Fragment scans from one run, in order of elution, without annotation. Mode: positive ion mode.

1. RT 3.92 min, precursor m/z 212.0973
tall (> 25 %): 105.0326 149.0621
medium (5–25 %): 125.0622 135.1189 141.0906 148.1276 150.0640 165.1320 175.1538 183.1387 193.0907 193.1236 193.1564 194.1601 195.1409
short (≤ 5 %): 104.9968 113.0644 133.0990 150.8203 160.9932 175.1247 195.1074

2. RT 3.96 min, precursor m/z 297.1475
tall (> 25 %): 297.1430
medium (5–25 %): 105.0316 109.0520 109.1086 121.0635 123.1180 131.0601 139.0892 143.1085 144.0926 145.0562 149.0795 165.0691 167.1051 179.0127 209.0974 210.1320 211.0435 220.0790 225.0850 251.1169 253.0807 253.1187 262.1365 269.0082 277.1482 277.2133 295.1433

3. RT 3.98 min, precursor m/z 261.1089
tall (> 25 %): 261.1053
medium (5–25 %): 105.0314 178.0886 201.1392 207.1411
short (≤ 5 %): 139.0452 149.0974 189.1484 193.0735 199.1249 201.1176 227.1360 243.1197

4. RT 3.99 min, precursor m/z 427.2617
tall (> 25 %): 427.2675
medium (5–25 %): 111.0719 115.0722 123.0405 129.0725 145.0571 161.0534 165.0971 175.0744 189.1253 195.0574 215.0211 223.1250 231.1464 237.0890 243.1209 267.1513 275.1255 301.0608 311.1400 325.1472 349.1656 373.1979 383.1837 384.1860 393.2271 408.2291 425.2520

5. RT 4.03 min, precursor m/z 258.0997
tall (> 25 %): 105.0303 163.0744 164.0789 197.0129 215.0250 240.1310 258.1001
medium (5–25 %): 149.0648 151.0330 160.9863 165.0838 173.0474 173.1489 179.0000 180.9865 191.0518 198.1537 216.0354 225.1088 229.0429 239.0984 239.1268 241.1311 255.0450
short (≤ 5 %): 179.1077 209.0788 223.0834 251.0597

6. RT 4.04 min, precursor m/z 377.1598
tall (> 25 %): 105.0312 160.9873 179.0054 258.0967 295.0717 313.0934 375.1877
medium (5–25 %): 107.0878 162.0017 163.0761 173.0495 191.0562 204.0738 214.9954 237.0445 249.0943 251.1143 255.0523 267.0883 279.1852 301.1501 312.0805 313.0552 317.1468 322.0421 322.2392 342.2256 358.1920

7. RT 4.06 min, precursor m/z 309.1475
tall (> 25 %): 251.1023 309.1472
medium (5–25 %): 109.0630 208.0910 213.0905 218.0754 219.0761 223.1275 225.0882 235.0773 236.0498 237.0946 252.0730 252.1049 267.0966 267.1424 273.1788 291.1393 291.2043 292.1424 292.1956
short (≤ 5 %): 109.1089 139.0758 275.2053 292.1021 296.0526 307.1299 307.1765

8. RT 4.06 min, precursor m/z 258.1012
tall (> 25 %): 163.0768 164.0808 221.1832
medium (5–25 %): 97.9907 103.0761 105.0377 109.0671 115.0754 117.0934 131.0763 133.1044 141.0793 160.9759 160.9899 164.0499 165.0802 178.9992 179.0635 198.0238 199.1152 203.0928 213.1257 215.0240 238.1469 239.1235 240.0677 240.1254 240.1872

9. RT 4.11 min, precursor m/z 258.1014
tall (> 25 %): 117.0926 160.9918 163.0758 164.0742 191.0574 197.0141 215.0211 239.1245 240.1258
medium (5–25 %): 84.8677 87.0351 105.0296 106.0376 107.0558 118.0885 160.9395 164.0506 165.9983 173.0447 178.9883 183.0510 198.0215 206.1044 214.9914 216.0211 233.0274 239.1729 255.0385

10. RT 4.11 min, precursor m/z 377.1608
tall (> 25 %): 258.1007 295.0839
medium (5–25 %): 160.9881 179.0057 197.0101 215.0265 259.1070 277.0733 289.1325 296.0904 313.0909
short (≤ 5 %): 105.0355 149.0597 163.0742 173.1158 177.0564 178.9772 189.0480 197.0857 207.0525 210.0643 237.0419 249.1138 257.1021 259.0621 260.0927 277.0265 319.0658

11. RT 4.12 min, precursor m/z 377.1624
tall (> 25 %): 149.0627 197.0157 215.0176 258.0974 259.1025 261.1154 295.0553 295.0867
medium (5–25 %): 131.0512 159.0563 160.9955 161.0201 178.1151 181.0545 195.1286 197.1216 213.0665 237.0402 277.0297 313.1038 314.0750 315.0823 318.0725 323.2199 333.1835 341.2558 361.2419 375.2160

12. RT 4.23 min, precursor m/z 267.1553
tall (> 25 %): 267.1547
medium (5–25 %): 95.0857 97.0934 99.0814 123.1191 172.0658 251.1898
short (≤ 5 %): 113.0905 133.1026 151.0305 152.1124 169.0938 179.1471 189.0903 195.7989 196.1678 197.0923 213.1725 248.1783 249.0976 249.1191 249.1402

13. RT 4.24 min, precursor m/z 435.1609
tall (> 25 %): 435.1619
short (≤ 5 %): 95.0534 121.0576 153.0349 165.0849 169.1122 181.0516 183.0945 192.1075 207.1226 216.1606 227.1653 233.0777 235.0879 235.1440 249.1134 251.1239 273.2578 281.1204 290.1942 291.2014 296.1581 317.1321 347.1049 357.2057 377.1565 433.1879 433.2350

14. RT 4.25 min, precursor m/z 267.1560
tall (> 25 %): 267.1539
medium (5–25 %): 105.0348 123.1121 165.1238 167.1445 173.0998 185.0808 185.1374 188.0502 193.1624 221.1016 233.1428 238.0865 249.1799 251.1746
short (≤ 5 %): 135.1181 151.1008 177.0872 249.0998

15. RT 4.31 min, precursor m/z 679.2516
tall (> 25 %): 337.1001 365.1353
medium (5–25 %): 338.0881 366.1429 366.1849
short (≤ 5 %): 133.0635 159.1140 171.1306 181.1005 229.1006 244.0999 245.2537 261.1305 265.1453 325.1333 325.2147 337.1463 359.1143 365.2046 366.0531 367.1442 367.1961 471.2034 485.0605 524.2795 573.1075 622.3713 662.3211

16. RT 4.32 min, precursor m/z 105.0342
tall (> 25 %): 105.0342
short (≤ 5 %): 98.3214

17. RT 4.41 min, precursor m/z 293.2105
tall (> 25 %): 93.0692 95.0461 107.0839 119.0862 150.0694 151.0720 151.1519 165.0998 167.1003 185.0916 189.1216 191.1820 194.0843 197.1398 205.0615 209.1137 215.1111 223.1350 231.1518 237.0918 237.1161 241.2026 259.1633 274.1925 277.1884 277.2186 291.1587
medium (5–25 %): 277.1116

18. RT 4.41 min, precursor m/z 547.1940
tall (> 25 %): 337.1016
medium (5–25 %): 233.0885 337.0552 338.0723 338.1099
short (≤ 5 %): 99.0478 143.1017 149.0926 204.1100 245.1270 247.0821 261.1108 263.1519 274.1888 277.1022 285.1097 311.1836 313.1065 318.1410 333.1661 335.1349 335.1602 336.1976 339.1090 387.1941 469.1180 509.2667 545.2944

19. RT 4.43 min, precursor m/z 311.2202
tall (> 25 %): 293.2043
medium (5–25 %): 93.0311 106.0418 121.1040 125.0953 137.1002 141.0876 155.0754 163.1104 169.0996 173.1232 189.1162 193.1225 196.1356 203.0517 217.1247 221.1496 266.1848 275.2024 277.1886 277.2173 279.2354 291.1970 294.1741 294.2157 295.2047 295.2301 309.1763

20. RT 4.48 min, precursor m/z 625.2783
tall (> 25 %): 189.1131 235.0811 237.0823 255.1669 277.1204 303.0999 399.1415 531.2245 587.2404 589.2448 590.2676 605.2512 608.2505 608.2859 621.9396 622.0344
medium (5–25 %): 183.0750 221.1125 249.1484 289.1068 320.1063 425.1500 513.1995 519.2031 533.2598 606.2699 623.0203 623.3417

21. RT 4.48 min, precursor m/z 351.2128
tall (> 25 %): 349.1977 351.2122
medium (5–25 %): 95.0849 173.1102 185.1127 228.0655 229.1071 231.1665 245.1165 265.1075 265.1505 289.1932 291.1575 315.2123 331.9431 333.1323 335.1319
short (≤ 5 %): 96.0830 99.0324 183.0526 251.1772 333.1631 335.1902 347.1954 348.7687 349.1107 349.2795

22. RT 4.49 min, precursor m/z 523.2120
tall (> 25 %): 523.2163
medium (5–25 %): 123.0299 133.1022 165.0583 175.1537 177.1620 186.1400 201.1244 217.1442 261.0939 283.1040 283.1883 284.1283 299.1201 299.1616 318.1754 329.1828 330.9767 335.1595 403.1711 443.1938 463.1965 469.1385 487.3411 520.3228 521.2412 521.3135 521.3472

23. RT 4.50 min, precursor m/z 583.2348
tall (> 25 %): 583.2396
medium (5–25 %): 94.0390 147.0777 177.0544 181.1143 192.1097 205.1269 233.0663 256.1392 261.0712 267.1565 283.1269 301.1027 337.0427 338.1025 343.0878 387.2104 403.1794 463.1678 463.1988 523.2028 524.1950 524.2335 581.2870
short (≤ 5 %): 152.0867 159.1152 253.1308 319.1056

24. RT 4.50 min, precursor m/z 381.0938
tall (> 25 %): 381.0974
medium (5–25 %): 128.0744 131.0725 149.1039 167.0467 175.1094 185.0424 207.0913 209.1184 211.0884 233.0101 239.1257 247.1989 263.0844 291.1338 298.2328 305.1907 307.1045 319.2325 327.2668 344.2534 359.0113 363.1988 363.2495 366.0534 373.0778 379.0258 379.2520

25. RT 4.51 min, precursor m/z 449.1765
tall (> 25 %): 449.1786
medium (5–25 %): 185.1210 227.1197 233.0792 241.1340 245.1418 259.1555 333.0880 411.2410 429.2425 447.2245
short (≤ 5 %): 171.1075 179.0761 182.1270 190.0883 203.1470 213.1142 242.1526 249.1402 267.1453 276.1933 298.0873 318.2061 357.2175 387.2169 430.2816 431.2002 447.2650

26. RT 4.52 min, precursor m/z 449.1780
tall (> 25 %): 449.1779
medium (5–25 %): 163.0729 165.0875 221.1940 233.0773 237.1044 246.1427 261.1187 275.0734 293.2160 297.0840 333.0851 395.2701 429.2330 447.1311 447.2128 447.2632
short (≤ 5 %): 167.0836 169.1556 227.1286 235.0784 259.1360 276.1618 276.2225 320.2065 328.1521 369.1656 405.1832

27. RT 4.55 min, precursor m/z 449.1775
tall (> 25 %): 118.0703 171.1075 181.1261 185.1157 203.1234 204.1132 205.1123 209.1425 211.0715 228.1405 237.1171 241.1140 241.1471 246.1361 247.0943 249.2208 260.1557 295.0942 295.1994 321.1201 331.1554 333.1159 369.2100 429.2664 430.2303 447.2078 447.2491 447.3214

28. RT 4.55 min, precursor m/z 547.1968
tall (> 25 %): 337.1040 338.0998
medium (5–25 %): 197.0184 233.0405 233.0840 261.1143 307.1549 363.2071 446.2350 545.3184
short (≤ 5 %): 117.0738 133.0974 163.0863 195.1020 225.0566 249.1809 259.0827 264.1485 311.1265 339.0670 340.1804 351.1150 369.2719 375.1373 402.2043 407.0559 409.2005 513.3118

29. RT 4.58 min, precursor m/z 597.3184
tall (> 25 %): 211.0788 281.1505 282.1540 282.1707 295.1331
medium (5–25 %): 83.0486 85.0648 91.0531 119.0390 153.0588 161.1006 183.0968 212.0816 218.1342 223.0422 229.0860 229.1222 243.0013 266.1461 269.1412 275.1641 283.1493 313.1218 336.2706 337.1066 389.1524 407.0661 455.2195

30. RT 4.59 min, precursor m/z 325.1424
tall (> 25 %): 325.1451
medium (5–25 %): 198.0626 207.0759 213.0934 236.0717 267.0593 267.0988 289.1783 309.1520 314.0472
short (≤ 5 %): 163.1088 178.0936 187.0432 193.0959 196.9914 197.1206 209.1181 210.1078 235.0563 235.0736 253.0819 255.1017 265.2487 268.0694 268.0898 285.2833 287.2070 307.1653

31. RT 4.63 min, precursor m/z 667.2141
tall (> 25 %): 337.1093 353.1021 354.0995
medium (5–25 %): 101.0636 119.0863 123.0695 149.0578 181.0641 209.1544 221.2058 223.1251 259.0837 301.1852 305.1971 351.0941 351.2192 353.0321 354.0406 355.0963 355.2870 365.0525 365.1435 369.1038 431.0781 456.2344 473.1633 549.3765 665.3650

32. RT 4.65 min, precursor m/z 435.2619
tall (> 25 %): 433.2520 435.2604
medium (5–25 %): 95.0829 99.0424 107.0863 123.1132 143.1215 171.1013 197.1111 199.0504 213.0397 225.0990 227.1339 245.1836 263.0915 273.1725 281.1796 378.1871 382.2760 388.1440 397.2991 399.2133 399.2495 415.2750 417.2652 418.1557 418.3013 433.1818

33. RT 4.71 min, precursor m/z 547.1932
tall (> 25 %): 337.1053
medium (5–25 %): 107.0870 233.0749 237.1774 295.1888 337.0443 337.2000 337.2321 338.1024 339.1059 349.1994
short (≤ 5 %): 168.0271 179.0031 184.1017 219.1763 223.0881 239.1581 261.1144 279.1305 291.1476 309.1041 335.1629 335.2144 337.0028 381.1949 491.1971 545.2996 545.3621

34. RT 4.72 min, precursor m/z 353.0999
tall (> 25 %): 149.0401 177.1270 211.1330 273.2185 337.2134 351.1686 351.2115 351.2498
medium (5–25 %): 103.1354 143.1069 167.1085 174.1049 207.1031 219.0787 222.0519 225.0313 231.1689 243.1982 256.2628 293.2149 295.1964 299.1903 305.0167 319.1792 334.2331 335.1432 336.1159 351.1227

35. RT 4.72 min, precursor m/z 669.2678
tall (> 25 %): 609.2551 669.2740
medium (5–25 %): 95.0535 169.0824 169.1019 180.0885 227.1391 228.1402 274.0311 310.0521 323.1813 337.1032 337.1977 353.0917 353.1632 365.1422 367.1824 369.1611 387.1807 417.2393 429.1715 489.1757 489.2062 549.2034 549.2530
short (≤ 5 %): 181.0959 305.1835 373.1260

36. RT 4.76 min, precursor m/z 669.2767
tall (> 25 %): 609.2509 669.2794
medium (5–25 %): 127.0845 143.0823 169.0981 181.1062 221.0722 229.1247 234.1518 237.1193 245.1329 260.0981 275.2073 287.1688 295.1777 299.1964 311.2171 356.2770 366.1483 428.6537 549.2320 550.2339 609.1954 610.2481 627.2810 635.2893 653.2097 666.3177

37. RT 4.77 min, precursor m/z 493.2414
tall (> 25 %): 125.1012 140.8933 155.1037 166.0567 183.1015 184.0852 189.0976 191.1412 203.1060 209.1636 221.1457 237.1831 247.1351 249.1092 265.1237 267.0327 269.1300 277.2159 281.1548 290.1858 291.1971 327.1432 330.2117 337.0911 377.1479 457.2612 491.2600 491.2871

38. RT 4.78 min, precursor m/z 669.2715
tall (> 25 %): 549.2350 609.2520 669.2729
medium (5–25 %): 105.0697 170.1120 171.1161 184.1112 191.1261 227.1522 285.1390 297.1147 301.1556 307.1969 309.1449 327.2486 335.1913 351.0815 355.1853 366.1390 371.1732 429.1868 430.1991 489.1945 528.3025 609.1791 610.2700 667.3286 667.3771

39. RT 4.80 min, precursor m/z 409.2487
tall (> 25 %): 117.0974 133.0844 333.1818 336.2037 359.2236 409.2536
medium (5–25 %): 99.0471 137.0969 149.0862 234.0802 244.1686 247.1337 249.1346 257.1194 257.9979 259.1262 269.1603 279.1051 293.2160 305.1649 313.1704 324.2202 349.1259 355.1784 355.2266 377.2476 389.2323 394.2687

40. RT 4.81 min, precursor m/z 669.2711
tall (> 25 %): 337.1138 355.1506 355.2521 549.2396 550.2241 609.2416 669.2646
medium (5–25 %): 169.0975 173.0865 214.0837 258.0859 299.1337 312.2156 337.0890 353.1223 354.2106 356.1517 357.1904 363.1806 389.1237 415.0482 429.1858 432.1707 463.2245 489.2017 561.3365 610.2409 667.2924

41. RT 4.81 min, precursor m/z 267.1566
tall (> 25 %): 194.1644 251.1628 267.1531
medium (5–25 %): 95.0785 121.0375 140.0832 155.0552 161.1329 178.9886 185.1149 203.1533 203.1707 205.1704 211.1045 219.0778 223.1126 233.1580 239.0339 248.1702 249.1368 252.1750

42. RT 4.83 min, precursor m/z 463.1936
tall (> 25 %): 463.1922
medium (5–25 %): 109.1016 125.0560 170.0777 205.0900 217.1472 223.0795 225.1259 225.1448 237.0970 243.0791 260.0926 267.1734 269.1314 274.1770 279.0994 297.1010 300.9678 303.2184 341.1547 356.1914 381.2480 405.2177 419.2045 427.2641 461.1404 461.1838 461.2882

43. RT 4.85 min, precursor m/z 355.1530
tall (> 25 %): 297.1096 355.1540
medium (5–25 %): 89.0223 97.0659 147.0814 163.0844 183.0614 189.1162 212.0864 223.0818 227.0691 235.0596 235.1011 237.0892 243.0164 243.0388 243.1060 244.1075 255.0984 257.0717 265.1158 269.0971 271.0887 273.1882 285.1656 299.1358 353.2271 353.2653

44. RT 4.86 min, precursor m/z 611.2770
tall (> 25 %): 365.1354 366.1312 609.2350
medium (5–25 %): 109.1044 121.0534 125.0961 163.0805 193.1164 211.0970 239.0865 241.1389 243.0733 263.0380 266.1299 269.1566 284.1266 312.1623 319.1378 328.1277 353.2737 366.1000 385.1979 439.1037 490.1843 591.2478 592.3671 609.2834 609.3256

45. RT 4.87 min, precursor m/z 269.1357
tall (> 25 %): 269.1346
medium (5–25 %): 96.0541 127.1052 163.0701 189.1397 195.0827 195.1402 213.0744 251.1410 251.1955 267.1567
short (≤ 5 %): 192.1090 211.2045 239.0876 249.2162

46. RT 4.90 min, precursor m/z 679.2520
tall (> 25 %): 337.1075 365.1357
medium (5–25 %): 337.0365 338.1006 366.1347
short (≤ 5 %): 198.1061 229.1361 243.0947 245.1139 293.1452 331.1889 335.0939 349.2126 350.2162 351.2095 365.0593 365.1913 367.1570 367.2092

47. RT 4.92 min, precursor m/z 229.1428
tall (> 25 %): 91.0562 103.0362 105.0347 109.1000 129.0539 148.9957 149.0584 155.1090 173.0930 173.1209 195.1171 211.0954
medium (5–25 %): 174.1220 175.1212 212.0909

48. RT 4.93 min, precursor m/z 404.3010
tall (> 25 %): 163.0783 229.1422 269.1720 351.2556
medium (5–25 %): 109.0984 118.0739 135.0690 137.0963 150.0638 176.1487 177.1309 180.1465 211.1213 221.1440 227.1058 227.1230 230.1463 231.1444 233.0813 253.1833 259.1954 273.0150 277.2068 290.0943 323.0374 348.0911 353.2639 358.1936

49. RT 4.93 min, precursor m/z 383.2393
tall (> 25 %): 105.0382 123.1147 177.1294 183.1048 191.1534 223.1368 236.0745 245.1915 291.1810 355.2025 365.2307
medium (5–25 %): 101.0610 109.1058 133.0730 176.0909 193.1225 207.1000 247.0238 247.0679 247.1855 265.1939 289.2207 307.1596 335.2211 368.2158 381.1761 381.2042 381.2726

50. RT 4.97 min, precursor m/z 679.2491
tall (> 25 %): 337.1046 365.1310
medium (5–25 %): 338.1073 366.1425
short (≤ 5 %): 174.1162 217.0412 232.0750 243.0884 323.1490 335.0093 335.2135 339.2130 349.1229 355.0732 365.1945 366.0688 366.1797 367.1587 455.2717 466.1772 607.4139 677.3565

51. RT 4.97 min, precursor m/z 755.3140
tall (> 25 %): 755.3080
medium (5–25 %): 123.0775 129.0704 154.0716 162.1044 177.0624 185.0070 193.1178 195.1086 201.1276 253.1198 349.1752 371.3415 381.1704 395.1647 398.1965 409.2117 437.2426 437.2704 441.2368 443.2473 455.2131 515.2224 519.3519 575.2430 636.2575 695.2798 697.2547

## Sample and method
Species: Homo sapiens
Instrument: maXis
Preparation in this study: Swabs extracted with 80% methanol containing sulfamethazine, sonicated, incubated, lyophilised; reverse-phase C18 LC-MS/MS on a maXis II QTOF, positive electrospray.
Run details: treatment: decomposition of donor body outdoors; extract: 80% methanol; clinical group: deceased; material: skin swab; method: reverse phase C18, positive ESI, maXis II
Project: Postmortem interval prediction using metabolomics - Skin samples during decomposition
